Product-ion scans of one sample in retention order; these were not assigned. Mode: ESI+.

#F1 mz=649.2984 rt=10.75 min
97.991 (3)
403.199 (4)
405.209 (5)
462.238 (3)
474.203 (4)
475.214 (6)
492.203 (3)
531.211 (4)
549.239 (5)
559.746 (4)
575.267 (15)
575.340 (5)
576.109 (3)
576.274 (5)
577.272 (5)
582.454 (3)
598.674 (3)
598.948 (3)
604.412 (3)
621.304 (3)
627.088 (3)
649.304 (100)

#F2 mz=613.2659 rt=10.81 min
96.921 (9)
235.173 (12)
246.111 (10)
285.090 (9)
291.095 (10)
318.910 (14)
369.212 (20)
432.654 (9)
463.229 (9)
484.178 (9)
507.239 (15)
525.240 (9)
526.257 (22)
527.259 (19)
538.462 (10)
550.499 (9)
551.812 (11)
553.238 (20)
554.269 (11)
592.052 (9)
611.477 (11)
613.266 (100)

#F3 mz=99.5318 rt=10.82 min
88.003 (59)
90.508 (61)
94.546 (41)
97.009 (100)
99.532 (25)

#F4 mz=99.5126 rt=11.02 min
87.973 (23)
99.511 (100)

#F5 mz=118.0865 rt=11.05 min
94.944 (8)
118.087 (100)

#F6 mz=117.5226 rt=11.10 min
94.947 (63)
95.954 (78)
96.010 (100)
104.935 (59)
115.969 (75)

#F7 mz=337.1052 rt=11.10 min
125.095 (7)
131.000 (10)
162.905 (10)
169.889 (8)
184.889 (8)
202.864 (10)
234.076 (9)
249.169 (10)
249.983 (13)
291.882 (7)
292.858 (15)
298.244 (9)
298.272 (13)
298.308 (100)
299.316 (10)
306.884 (9)
313.883 (8)
321.209 (8)
326.910 (15)
329.027 (16)
331.881 (10)
337.104 (80)

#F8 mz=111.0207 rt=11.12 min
77.998 (6)
79.000 (5)
87.938 (3)
88.004 (31)
88.081 (3)
88.108 (3)
89.001 (4)
96.010 (5)
97.010 (100)
98.007 (20)
98.894 (3)
100.014 (15)
100.850 (2)
101.008 (4)
103.015 (6)
106.014 (45)
106.046 (3)
109.020 (20)
111.021 (8)

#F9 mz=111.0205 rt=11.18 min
79.001 (27)
88.003 (42)
88.025 (8)
89.003 (17)
97.010 (100)
97.056 (7)
98.006 (22)
100.010 (8)
101.011 (8)
106.015 (70)
107.014 (6)
109.020 (47)
109.080 (4)

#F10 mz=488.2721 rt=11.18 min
85.027 (3)
156.093 (2)
158.996 (3)
177.010 (2)
185.052 (3)
200.047 (2)
203.060 (2)
211.044 (2)
219.009 (2)
233.039 (2)
287.170 (2)
317.179 (22)
318.181 (6)
335.192 (44)
335.258 (6)
336.193 (6)
339.059 (3)
349.183 (3)
349.677 (4)
358.163 (2)
485.883 (2)
488.273 (100)

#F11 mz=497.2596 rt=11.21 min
81.070 (36)
166.998 (25)
169.020 (26)
171.005 (19)
174.990 (41)
175.145 (22)
176.985 (21)
184.069 (19)
188.982 (19)
198.995 (41)
206.984 (19)
213.049 (20)
225.043 (31)
265.072 (19)
313.276 (21)
332.158 (66)
335.151 (100)
335.255 (43)
336.158 (19)
337.146 (84)
416.235 (26)
497.257 (37)

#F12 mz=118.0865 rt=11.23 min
94.946 (17)
118.087 (100)

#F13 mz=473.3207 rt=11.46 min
80.056 (7)
121.036 (7)
224.127 (6)
249.067 (46)
250.070 (11)
254.006 (8)
287.106 (6)
305.131 (51)
306.138 (9)
334.847 (8)
349.143 (7)
361.195 (100)
362.193 (42)
363.194 (10)
414.678 (6)
417.252 (55)
418.248 (25)
419.917 (7)
429.734 (5)
459.384 (5)
470.774 (9)
473.317 (79)

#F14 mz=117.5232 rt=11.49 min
76.932 (100)
94.922 (47)
115.968 (56)

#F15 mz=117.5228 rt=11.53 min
76.931 (88)
115.965 (100)

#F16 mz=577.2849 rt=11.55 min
125.134 (10)
158.966 (7)
349.143 (5)
406.222 (6)
419.229 (5)
421.242 (17)
422.243 (8)
460.226 (8)
461.189 (5)
476.221 (7)
477.230 (7)
477.267 (6)
488.220 (6)
503.250 (50)
503.313 (5)
504.254 (11)
521.259 (5)
549.286 (61)
550.287 (19)
557.593 (8)
575.499 (8)
577.283 (100)

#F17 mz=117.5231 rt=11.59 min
76.934 (100)
94.941 (59)
99.044 (66)
101.071 (69)

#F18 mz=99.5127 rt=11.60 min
78.996 (55)
88.011 (50)
88.501 (26)
97.009 (100)
99.513 (92)

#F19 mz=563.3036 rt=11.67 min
390.184 (1)
405.205 (3)
419.181 (1)
419.220 (3)
420.227 (3)
433.203 (7)
434.245 (4)
435.256 (9)
436.252 (1)
447.219 (14)
448.221 (3)
448.267 (2)
461.235 (3)
462.236 (1)
473.229 (1)
489.257 (1)
505.252 (1)
507.275 (5)
534.267 (2)
535.284 (6)
536.305 (3)
563.303 (100)

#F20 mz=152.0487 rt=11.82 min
84.056 (16)
94.062 (11)
111.024 (21)
124.086 (16)
125.964 (11)
135.923 (5)
146.028 (9)
152.047 (100)

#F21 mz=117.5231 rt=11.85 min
75.938 (100)
76.930 (70)
94.946 (93)

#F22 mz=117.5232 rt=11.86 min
115.967 (100)

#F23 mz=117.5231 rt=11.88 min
76.935 (78)
114.020 (100)

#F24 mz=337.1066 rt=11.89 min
109.099 (10)
163.117 (10)
175.158 (11)
195.859 (10)
214.874 (7)
267.018 (8)
271.852 (8)
288.858 (8)
293.135 (12)
293.866 (12)
306.880 (9)
311.880 (7)
313.879 (5)
329.883 (10)
331.869 (6)
337.104 (100)

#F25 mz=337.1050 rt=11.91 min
133.976 (7)
143.971 (7)
226.214 (7)
250.844 (9)
256.878 (6)
264.831 (8)
272.957 (6)
279.151 (7)
288.852 (7)
290.847 (4)
299.243 (9)
308.267 (11)
312.887 (6)
313.896 (7)
317.082 (4)
319.243 (7)
329.900 (13)
335.216 (8)
337.105 (100)

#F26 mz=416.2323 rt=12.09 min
79.056 (42)
81.069 (30)
91.039 (28)
95.085 (71)
107.085 (24)
121.100 (75)
131.071 (23)
135.117 (68)
142.994 (29)
147.123 (28)
173.135 (32)
203.023 (55)
212.024 (28)
242.056 (29)
261.223 (33)
286.124 (100)
287.126 (55)
332.149 (28)
335.147 (63)
335.260 (35)
336.154 (35)
410.190 (30)

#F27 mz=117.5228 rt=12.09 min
75.945 (76)
76.932 (100)

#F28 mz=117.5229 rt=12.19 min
116.970 (88)
117.960 (100)

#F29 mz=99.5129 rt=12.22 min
74.937 (15)
80.036 (14)
88.005 (52)
92.949 (9)
97.010 (100)
97.982 (14)
98.007 (26)

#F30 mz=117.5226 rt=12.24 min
76.923 (90)
78.034 (100)

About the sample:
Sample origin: Citrus sinensis
Mass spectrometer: maXis 4G
Preparation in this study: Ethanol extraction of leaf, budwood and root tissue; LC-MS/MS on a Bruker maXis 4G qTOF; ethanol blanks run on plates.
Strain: Hamlin scion
Material: Leaf
Extract: ethanol
Disease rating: 3.5
Genotype: rootstock Swingle
Setting: orchard grove
Study: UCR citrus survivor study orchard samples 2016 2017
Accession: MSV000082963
